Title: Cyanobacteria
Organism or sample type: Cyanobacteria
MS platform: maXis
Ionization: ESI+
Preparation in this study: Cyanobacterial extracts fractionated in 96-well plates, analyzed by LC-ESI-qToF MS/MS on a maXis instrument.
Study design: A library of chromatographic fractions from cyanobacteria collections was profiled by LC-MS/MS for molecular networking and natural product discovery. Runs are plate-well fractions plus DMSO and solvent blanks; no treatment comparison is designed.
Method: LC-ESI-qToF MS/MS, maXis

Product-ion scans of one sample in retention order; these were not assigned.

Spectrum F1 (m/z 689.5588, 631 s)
over 60%:
686.449
25 to 60%:
687.541; 687.435; 685.575; 584.493; 553.278; 539.553; 486.869; 432.293; 420.881; 405.961; 299.271; 284.810; 266.121; 193.083; 162.014; 158.963; 155.013

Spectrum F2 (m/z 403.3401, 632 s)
over 60%:
401.342; 383.332
25 to 60%:
401.272; 363.178; 355.335; 329.275; 230.175; 224.134; 212.904; 212.153; 197.138; 175.108; 160.119; 159.115; 143.086

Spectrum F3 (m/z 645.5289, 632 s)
over 60%:
643.436; 643.287; 642.610; 555.779; 554.433; 512.857; 506.566; 464.332; 463.329; 442.909; 403.301; 342.299; 325.088; 321.199; 295.259; 289.067; 261.144; 252.158

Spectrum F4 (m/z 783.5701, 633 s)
over 60%:
682.421; 681.420
25 to 60%:
781.509; 780.492; 779.488; 654.426; 498.304; 497.310; 430.915; 425.173; 251.202; 226.946; 158.957
5 to 25%:
780.554; 519.328; 360.350; 297.053; 145.102

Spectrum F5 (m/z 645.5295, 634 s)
over 60%:
643.909; 643.619; 643.445; 642.594; 351.214
25 to 60%:
643.489; 642.914; 603.184; 565.388; 558.777; 510.845; 378.815; 378.269; 292.209; 290.178; 226.958; 186.885; 158.945

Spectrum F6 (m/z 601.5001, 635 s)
over 60%:
599.463; 458.310; 415.720; 227.941
25 to 60%:
599.910; 599.559; 598.891; 598.399; 556.771; 484.744; 364.207; 308.871; 291.183; 279.151; 277.239; 226.950; 173.106; 158.963

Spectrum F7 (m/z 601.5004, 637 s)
over 60%:
599.423; 226.950
25 to 60%:
599.487; 599.369; 599.318; 598.461; 598.407; 538.679; 530.510; 518.748; 503.334; 487.356; 430.915; 362.922; 328.914; 208.102; 158.961; 137.107

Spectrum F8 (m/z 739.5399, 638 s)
over 60%:
737.480; 469.274
25 to 60%:
563.460; 430.907
5 to 25%:
737.574; 736.488; 708.966; 604.427; 582.492; 564.477; 511.289; 470.277; 362.921; 294.927; 285.240; 263.139; 226.950; 158.964

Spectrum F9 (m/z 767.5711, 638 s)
over 60%:
765.513
25 to 60%:
226.952
5 to 25%:
764.512; 728.356; 702.872; 634.878; 632.620; 566.886; 511.286; 499.314; 498.899; 498.302; 497.310; 388.201; 362.920; 301.174; 291.194; 142.936

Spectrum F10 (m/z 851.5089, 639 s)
over 60%:
584.248; 583.247; 226.951; 158.964
25 to 60%:
849.547; 782.515; 718.825; 655.369; 649.380; 595.203; 585.248; 580.893; 537.302; 465.221; 430.926; 416.336; 413.255; 350.236

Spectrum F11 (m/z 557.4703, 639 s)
over 60%:
555.362; 281.136
25 to 60%:
554.959; 554.860; 540.986; 519.025; 505.694; 439.790; 422.872; 420.779; 415.297; 405.355; 398.829; 303.150; 266.108; 263.132; 253.100; 184.123

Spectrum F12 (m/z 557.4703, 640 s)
over 60%:
555.352; 554.872
25 to 60%:
555.843; 554.367; 536.787; 479.859; 460.303; 445.339; 430.190; 421.822; 383.331; 352.896; 253.102; 226.947; 218.912; 175.147; 128.108; 107.966

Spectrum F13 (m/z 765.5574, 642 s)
over 60%:
763.504; 523.601; 522.587; 511.298; 498.902; 497.307; 362.923
25 to 60%:
762.411; 634.886; 632.544; 512.289; 510.273; 509.268; 508.578; 498.308; 430.915; 314.275; 291.194

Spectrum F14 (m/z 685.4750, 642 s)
over 60%:
446.365; 243.111; 226.952; 161.131
25 to 60%:
673.198; 668.260; 551.099; 545.302; 524.833; 402.983; 375.180; 359.030; 313.319; 252.871; 236.130; 233.033; 195.102; 112.110

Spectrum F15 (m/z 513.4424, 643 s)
over 60%:
510.321
25 to 60%:
511.821; 511.316; 510.553; 226.950
5 to 25%:
511.697; 511.562; 510.848; 503.125; 496.439; 472.792; 471.789; 471.105; 453.786; 285.245; 216.894; 158.962; 135.118

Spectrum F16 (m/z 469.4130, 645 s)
over 60%:
467.534; 466.533
5 to 25%:
467.816; 467.351; 466.809; 456.412; 433.967; 172.119; 128.140
up to 5%:
466.472; 423.061; 330.918; 284.289; 275.182; 217.191; 211.091; 173.122; 116.050

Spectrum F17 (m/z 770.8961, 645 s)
over 60%:
768.530; 767.524
25 to 60%:
226.950
5 to 25%:
766.526; 633.568; 566.893; 512.299; 511.284; 499.346; 499.309; 498.899; 498.311; 498.261; 497.305; 430.911; 421.826; 362.922; 313.278

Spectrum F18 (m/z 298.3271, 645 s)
over 60%:
184.885
25 to 60%:
252.868; 147.112; 55.930

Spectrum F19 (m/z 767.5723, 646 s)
over 60%:
765.512
5 to 25%:
498.898; 498.309; 497.306; 226.952
up to 5%:
430.911

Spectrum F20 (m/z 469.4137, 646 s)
over 60%:
467.536; 466.532
5 to 25%:
467.341; 467.305; 466.811; 466.317; 456.841; 400.788; 379.106; 354.799; 352.808; 266.849; 243.288; 236.056; 226.947; 214.257; 172.116; 116.049

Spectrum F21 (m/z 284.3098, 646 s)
over 60%:
261.891; 216.923; 182.189
25 to 60%:
282.274; 257.168; 243.881; 216.187; 205.777; 134.157

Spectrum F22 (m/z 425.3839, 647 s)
over 60%:
423.339; 275.261; 247.240; 231.182; 184.886; 182.114; 177.157; 175.118; 109.096
25 to 60%:
423.290; 411.358; 310.840; 277.136

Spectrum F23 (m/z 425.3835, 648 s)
over 60%:
411.358; 408.400; 405.289; 385.210; 385.165; 357.238; 314.293; 312.985; 279.129; 277.150; 258.889; 243.935; 226.954; 221.079; 201.170; 172.116; 151.818; 103.084

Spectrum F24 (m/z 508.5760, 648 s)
over 60%:
508.578
5 to 25%:
506.413; 491.347; 489.806; 469.311; 464.359; 452.687; 326.390; 320.865; 306.889; 284.291; 257.292; 256.260; 242.213; 226.954; 184.889; 158.164; 131.052

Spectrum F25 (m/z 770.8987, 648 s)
over 60%:
768.532; 767.526
25 to 60%:
497.306; 226.950
5 to 25%:
766.519; 634.876; 629.464; 566.883; 515.319; 512.270; 511.292; 501.319; 499.316; 498.906; 498.311; 430.913; 395.381; 394.234

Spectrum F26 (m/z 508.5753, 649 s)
over 60%:
466.387; 465.367; 464.522; 439.174; 413.289; 372.167; 309.190; 284.295; 256.295; 256.256; 226.951
25 to 60%:
506.387; 505.379; 371.822; 336.792; 257.269; 170.189; 139.073

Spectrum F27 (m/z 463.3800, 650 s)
over 60%:
461.351; 226.952
25 to 60%:
461.386; 461.320; 429.654; 415.916; 399.953; 389.187; 352.805; 332.815; 282.815; 249.144; 242.283; 214.246; 194.119; 193.194; 123.935; 111.118

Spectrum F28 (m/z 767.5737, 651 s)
over 60%:
765.511
25 to 60%:
498.898; 497.306
5 to 25%:
634.868; 632.556; 566.880; 511.285; 498.310; 494.557; 430.910; 226.948; 158.964
up to 5%:
764.520; 702.869; 566.934; 509.268; 232.103

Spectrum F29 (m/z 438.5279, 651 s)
over 60%:
436.382; 435.335; 423.365; 381.427; 365.165; 335.269; 321.877; 186.089; 174.137
25 to 60%:
436.478; 435.194; 424.364; 346.786; 306.892; 270.316; 242.276; 239.241; 230.928

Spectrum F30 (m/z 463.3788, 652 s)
over 60%:
460.272; 362.356; 242.284
25 to 60%:
461.362; 461.284; 460.391; 452.274; 425.914; 423.162; 304.225; 266.173; 228.256; 226.947; 214.251; 207.133; 182.872; 160.911; 158.965

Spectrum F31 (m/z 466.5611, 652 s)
over 60%:
464.362; 464.203; 270.320; 242.918; 242.281; 227.187; 226.947; 184.888
25 to 60%:
464.513; 463.341; 421.349; 400.214; 375.977; 373.377; 158.963; 145.837

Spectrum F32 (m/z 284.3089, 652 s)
over 60%:
282.270; 282.088; 244.012; 243.890; 242.004
25 to 60%:
266.287; 263.886; 215.901

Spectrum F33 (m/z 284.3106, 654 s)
over 60%:
282.272; 277.823; 267.289; 266.278; 249.914; 249.166; 243.145; 226.001; 143.129; 126.928; 123.145; 97.097
25 to 60%:
263.886; 210.886; 198.012; 192.994; 177.171; 135.062

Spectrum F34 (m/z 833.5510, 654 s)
over 60%:
766.515; 765.510
25 to 60%:
226.951
5 to 25%:
831.569; 831.486; 829.488; 788.515; 787.490; 770.837; 768.532; 767.518; 702.864; 663.467; 587.462; 498.315; 497.300; 494.565; 299.070

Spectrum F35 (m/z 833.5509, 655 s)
over 60%:
765.509
25 to 60%:
766.516
5 to 25%:
830.475; 813.478; 789.502; 788.496; 787.496; 768.525; 767.523; 765.320; 497.300; 494.567; 362.919; 226.949; 158.962
up to 5%:
750.563; 560.223; 313.172

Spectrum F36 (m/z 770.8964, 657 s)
over 60%:
768.525; 767.521
25 to 60%:
498.901; 497.301; 430.909; 226.951
5 to 25%:
766.504; 730.463; 702.859; 633.563; 632.571; 566.881; 522.601; 512.289; 511.295; 498.307; 185.161; 167.074

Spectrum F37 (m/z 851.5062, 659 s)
over 60%:
583.253; 226.948
25 to 60%:
805.505; 766.502; 765.502; 501.321; 495.560; 494.568; 473.097; 457.841; 447.901; 446.898; 362.938; 313.178; 309.038; 308.150; 272.976; 258.145

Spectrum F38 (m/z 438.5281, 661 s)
over 60%:
436.341; 372.166; 371.153; 325.871; 242.278; 226.948; 214.254; 186.880
25 to 60%:
435.341; 413.332; 370.850; 368.768; 352.235; 315.156; 268.297; 215.254; 158.963; 137.135

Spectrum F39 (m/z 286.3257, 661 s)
over 60%:
284.293
5 to 25%:
284.327; 229.222; 225.964; 222.017; 144.102

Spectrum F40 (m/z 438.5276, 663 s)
over 60%:
436.344; 371.163; 214.248
25 to 60%:
419.438; 399.189; 387.881; 362.357; 331.266; 331.099; 315.154; 311.318; 307.931; 304.153; 271.165; 208.919; 186.223; 185.889; 107.964

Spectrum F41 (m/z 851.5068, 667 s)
over 60%:
226.949
25 to 60%:
595.208; 583.241; 566.879; 430.909; 362.922; 259.074
5 to 25%:
719.859; 676.458; 583.879; 481.551; 471.104; 459.337; 329.023; 315.213; 270.991; 210.189; 158.962

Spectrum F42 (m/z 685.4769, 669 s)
over 60%:
683.444; 681.622; 663.456; 620.843; 619.400; 547.418; 444.852; 430.913; 427.210; 362.919; 350.814; 339.162; 329.677; 317.171; 253.140; 226.945; 224.233; 135.053

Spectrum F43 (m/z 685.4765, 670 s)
over 60%:
683.502; 683.429; 226.951
25 to 60%:
683.975; 683.658; 675.620; 664.449; 616.821; 596.254; 538.534; 502.865; 446.423; 439.327; 431.304; 362.970; 358.242; 294.945; 111.044

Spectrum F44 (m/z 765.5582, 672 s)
over 60%:
497.307; 362.929; 226.947
25 to 60%:
566.882; 498.312; 430.909
5 to 25%:
763.490; 763.417; 635.871; 634.901; 632.562; 522.595; 510.279; 498.898; 291.186; 216.919; 173.122; 158.960

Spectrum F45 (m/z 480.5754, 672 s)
over 60%:
478.772; 478.523; 478.485; 478.384; 477.475; 442.779; 442.294; 442.134; 439.310; 370.949; 256.255

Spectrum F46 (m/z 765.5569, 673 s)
over 60%:
498.893; 497.304; 362.922; 226.952
25 to 60%:
763.500; 634.881; 566.880; 522.594; 509.269; 437.343; 294.933; 291.188; 174.944; 158.961
5 to 25%:
626.557; 432.922; 430.912; 291.040

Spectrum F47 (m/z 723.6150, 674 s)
over 60%:
685.431
25 to 60%:
686.437
5 to 25%:
721.498; 721.458; 720.805; 719.811; 687.432; 558.711; 515.882; 250.877; 226.946; 203.215; 158.960
up to 5%:
674.296; 665.404; 645.451; 645.349; 257.171

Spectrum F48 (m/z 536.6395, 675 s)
over 60%:
533.849; 533.818; 533.381; 471.793; 363.813; 284.291; 268.259
25 to 60%:
534.583; 534.393; 532.907; 504.787; 493.553; 405.853; 290.793; 289.792; 247.169; 162.932; 123.076

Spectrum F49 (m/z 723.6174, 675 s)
over 60%:
685.435
25 to 60%:
686.439
5 to 25%:
721.568; 721.471; 524.817; 320.863; 135.957
up to 5%:
684.727; 490.865; 451.354; 420.866; 388.857; 348.288; 313.263; 226.950; 197.979; 155.045

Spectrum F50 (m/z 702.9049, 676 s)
over 60%:
226.950
25 to 60%:
430.914
5 to 25%:
700.658; 700.605; 699.491; 687.480; 632.551; 620.472; 566.884; 522.597; 498.905; 469.354; 442.349; 431.913; 346.167; 294.946; 204.154; 158.963

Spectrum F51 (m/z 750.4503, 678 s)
over 60%:
709.379
25 to 60%:
711.381; 710.384
5 to 25%:
712.380

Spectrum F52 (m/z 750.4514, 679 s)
over 60%:
709.379
25 to 60%:
711.378; 710.382
5 to 25%:
712.381
up to 5%:
713.385

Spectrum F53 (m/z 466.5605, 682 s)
over 60%:
464.784; 423.294; 279.085; 236.056; 226.949; 135.118
25 to 60%:
464.512; 464.356; 436.483; 419.306; 380.375; 362.925; 265.969; 243.288; 197.973; 158.970

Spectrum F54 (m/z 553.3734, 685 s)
over 60%:
497.276
5 to 25%:
551.628; 550.624; 499.280; 498.279; 441.218
up to 5%:
442.216; 247.136; 210.114

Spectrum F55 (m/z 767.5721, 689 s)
over 60%:
226.951
25 to 60%:
765.511; 498.897; 498.310; 497.304; 430.913
5 to 25%:
749.348; 605.473; 511.279; 439.311; 362.966; 362.926; 342.116; 326.209; 314.272; 239.106; 158.973; 140.959

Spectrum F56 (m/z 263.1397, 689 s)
over 60%:
261.129
5 to 25%:
261.021; 239.851; 236.123; 203.179; 187.885; 149.025

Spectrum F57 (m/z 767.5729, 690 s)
over 60%:
497.305
25 to 60%:
430.913; 226.950
5 to 25%:
765.506; 765.412; 764.523; 634.881; 566.886; 512.294; 511.285; 498.899; 498.312; 485.135; 431.912; 362.926; 313.977; 313.267; 158.966

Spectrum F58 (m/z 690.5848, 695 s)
over 60%:
687.438; 588.482; 587.474
25 to 60%:
688.456; 686.436; 646.502; 627.384; 561.447; 555.389; 453.379; 420.883; 414.028; 410.290; 352.807; 346.780; 333.093; 264.843; 176.985

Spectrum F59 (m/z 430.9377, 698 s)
over 60%:
226.949
25 to 60%:
158.963
5 to 25%:
429.336; 429.262; 428.330; 394.008; 392.232; 367.433; 362.924; 320.861; 311.295; 294.938; 256.202; 188.123; 184.883

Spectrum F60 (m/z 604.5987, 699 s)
over 60%:
602.448; 601.455; 226.950; 164.917
25 to 60%:
602.654; 602.517; 601.386; 561.382; 521.569; 413.053; 400.895; 381.302; 362.923; 309.199; 284.839; 217.092; 125.107; 114.036
